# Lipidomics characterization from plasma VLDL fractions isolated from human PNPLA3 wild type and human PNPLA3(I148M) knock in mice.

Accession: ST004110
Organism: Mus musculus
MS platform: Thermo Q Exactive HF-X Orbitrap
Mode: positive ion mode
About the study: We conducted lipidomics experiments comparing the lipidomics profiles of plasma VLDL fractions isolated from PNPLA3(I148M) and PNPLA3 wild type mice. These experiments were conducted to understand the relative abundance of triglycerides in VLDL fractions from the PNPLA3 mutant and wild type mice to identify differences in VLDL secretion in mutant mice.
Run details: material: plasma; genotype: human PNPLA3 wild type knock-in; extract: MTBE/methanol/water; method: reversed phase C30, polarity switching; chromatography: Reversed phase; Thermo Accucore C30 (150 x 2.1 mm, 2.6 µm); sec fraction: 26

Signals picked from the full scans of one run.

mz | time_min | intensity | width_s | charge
654.3325 | 3.66 | 8.1e5 | 11 | 1
548.3716 | 3.68 | 4.9e5 | 12 | 1
637.3058 | 3.68 | 3.2e5 | 13 | 1
417.2976 | 3.71 | 3.7e5 | 10 | 1
480.3450 | 3.75 | 1.7e5 | 11 | 1
636.4241 | 3.83 | 8.5e5 | 20 | 1
482.3611 | 3.86 | 8.0e5 | 12 | 1
580.3615 | 3.96 | 2.4e5 | 15 | 1
508.3766 | 4.05 | 6.6e5 | 11 | 1
536.3716 | 4.10 | 1.7e5 | 14 | 1
358.3679 | 4.13 | 9.1e5 | 9 | 1
666.4344 | 4.15 | 2.0e5 | 12 | 1
407.2556 | 4.20 | 1.6e5 | 11 | -
300.2897 | 4.21 | 3.1e5 | 9 | 1
285.2981 | 4.23 | 2.5e5 | 173 | -
312.3624 | 4.26 | 6.1e5 | 11 | 1
256.2635 | 4.27 | 1.5e5 | 10 | -
369.3840 | 4.33 | 1.6e5 | 10 | -
554.1765 | 4.35 | 3.4e5 | 19 | 1
368.4251 | 4.35 | 1.8e5 | 41 | 1
371.1013 | 4.36 | 2.0e5 | 21 | -
698.4614 | 4.42 | 2.0e5 | 12 | 1
314.3417 | 4.48 | 3.0e5 | 8 | 1
428.3734 | 4.50 | 2.7e5 | 10 | 1
382.3100 | 4.51 | 1.9e5 | 9 | 1
374.3628 | 4.60 | 1.5e5 | 12 | -
270.3156 | 4.75 | 2.0e5 | 7 | -
282.2791 | 4.82 | 4.1e5 | 70 | 1
676.4551 | 4.85 | 1.8e5 | 21 | -
354.3002 | 4.87 | 8.2e5 | 10 | 1
524.4090 | 4.90 | 5.1e5 | 12 | 1
524.4180 | 4.91 | 7.0e5 | 12 | 1
506.3608 | 4.91 | 1.7e5 | 11 | -
524.1534 | 4.93 | 1.5e5 | 8 | -
524.5907 | 4.94 | 1.7e5 | 12 | -
674.4394 | 4.99 | 1.7e5 | 12 | -
325.2711 | 5.02 | 4.2e5 | 8 | 1
482.3245 | 5.15 | 8.6e5 | 8 | 1
622.4084 | 5.21 | 2.5e5 | 29 | 1
383.4442 | 5.57 | 5.1e5 | 85 | -
